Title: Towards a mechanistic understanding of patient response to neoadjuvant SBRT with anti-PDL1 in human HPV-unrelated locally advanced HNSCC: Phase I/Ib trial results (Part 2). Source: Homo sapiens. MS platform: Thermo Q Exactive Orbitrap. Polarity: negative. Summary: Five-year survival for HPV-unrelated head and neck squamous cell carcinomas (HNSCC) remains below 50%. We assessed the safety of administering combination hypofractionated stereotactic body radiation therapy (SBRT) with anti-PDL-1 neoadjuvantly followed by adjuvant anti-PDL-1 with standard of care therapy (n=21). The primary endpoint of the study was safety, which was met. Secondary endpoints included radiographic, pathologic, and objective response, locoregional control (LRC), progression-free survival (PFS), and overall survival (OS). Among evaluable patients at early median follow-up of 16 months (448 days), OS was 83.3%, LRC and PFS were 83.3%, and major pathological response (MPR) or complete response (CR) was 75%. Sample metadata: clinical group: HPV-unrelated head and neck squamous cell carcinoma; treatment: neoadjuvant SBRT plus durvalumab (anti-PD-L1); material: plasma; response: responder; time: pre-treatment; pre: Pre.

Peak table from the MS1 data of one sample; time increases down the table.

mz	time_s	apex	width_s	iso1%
471.202	66	1.6e4	8	-
493.184	66	1.0e4	7	-
73.028	67	1.9e5	13	-
251.092	67	4.1e4	12	16
193.114	67	1.5e4	11	-
285.098	67	1.1e4	14	-
222.976	67	7.7e3	12	-
66.016	67	7.5e3	42	-
123.038	67	7.3e3	32	-
104.010	67	6.6e3	4	-
108.027	67	6.1e3	6	-
140.071	67	5.1e3	5	-
91.029	67	2.0e5	15	-
281.103	67	1.5e5	11	18
172.993	67	1.1e5	34	-
223.097	67	3.8e4	12	-
325.067	67	2.6e4	11	-
313.075	67	2.2e4	9	-
267.087	67	2.0e4	11	-
315.038	67	2.0e4	10	-
159.978	67	1.4e4	31	-
319.050	67	1.3e4	11	-
179.107	67	1.3e4	11	-
295.118	67	1.2e4	12	-
293.056	67	1.0e4	11	-
129.018	67	9.5e3	29	-
337.022	67	9.2e3	12	-
338.020	67	8.1e3	9	-
226.965	67	7.6e3	20	-
161.096	67	7.5e3	6	-
216.853	67	7.2e3	6	-
115.002	67	7.1e3	23	-
96.027	67	7.0e3	8	-
240.981	67	6.0e3	8	-
125.059	68	6.2e3	7	-
144.110	68	5.7e3	5	-
192.928	69	1.2e4	7	-
130.013	69	5.9e3	4	-
90.008	70	7.2e4	4	-
124.014	70	5.4e4	21	-
165.041	70	3.8e4	18	-
120.019	70	3.7e4	43	-
94.003	70	2.7e4	18	-
126.030	70	2.5e4	52	-
109.003	70	2.2e4	23	-
118.003	70	1.9e4	36	-
147.030	70	1.8e4	7	-
131.035	70	1.6e4	7	-
121.998	70	1.4e4	28	-
107.995	70	1.3e4	29	-
107.011	70	1.2e4	34	-
121.003	70	1.2e4	20	-
162.030	70	8.6e3	35	-
124.998	70	8.2e3	20	-
177.041	70	6.5e3	24	-
125.054	70	6.5e3	4	-
109.998	70	5.4e3	4	-
109.014	70	6.0e3	9	-
192.927	71	1.4e4	3	-
140.001	71	5.0e3	8	-
138.018	71	1.1e4	27	-
166.899	71	1.0e4	49	-
289.995	71	7.8e3	9	-
144.044	71	5.8e3	4	-
167.056	71	5.5e3	7	-
176.046	72	7.2e3	42	-
143.034	72	5.0e3	2	-
136.014	73	1.5e4	35	-
127.013	73	2.1e4	53	-
123.030	73	9.5e3	49	-
222.030	73	5.9e3	6	-
119.060	74	7.3e3	11	-
246.939	74	6.3e3	18	-
135.038	74	5.9e3	4	-
102.932	74	5.3e3	5	-
193.910	74	5.9e4	51	-
309.823	74	1.8e4	51	-
76.002	74	1.2e4	47	-
132.019	74	1.2e4	46	-
89.924	74	1.2e4	28	-
131.045	74	1.1e4	54	-
78.917	74	1.1e4	53	-
116.070	74	8.2e3	28	-
142.995	74	7.5e3	26	-
171.040	74	6.8e3	5	-
168.077	74	6.0e3	24	-
153.867	74	5.7e3	3	-
96.976	74	5.6e3	7	-
147.019	74	5.3e3	5	-
151.025	74	5.1e3	6	-
91.029	75	2.0e5	4	-
183.926	75	5.9e4	44	-
188.001	75	5.5e4	5	-
88.003	75	5.4e4	46	-
102.018	75	5.2e4	52	-
138.030	75	3.1e4	51	-
192.928	75	2.4e4	27	-
132.029	75	1.9e4	51	-
148.948	75	1.2e4	29	-
142.025	75	1.0e4	43	-
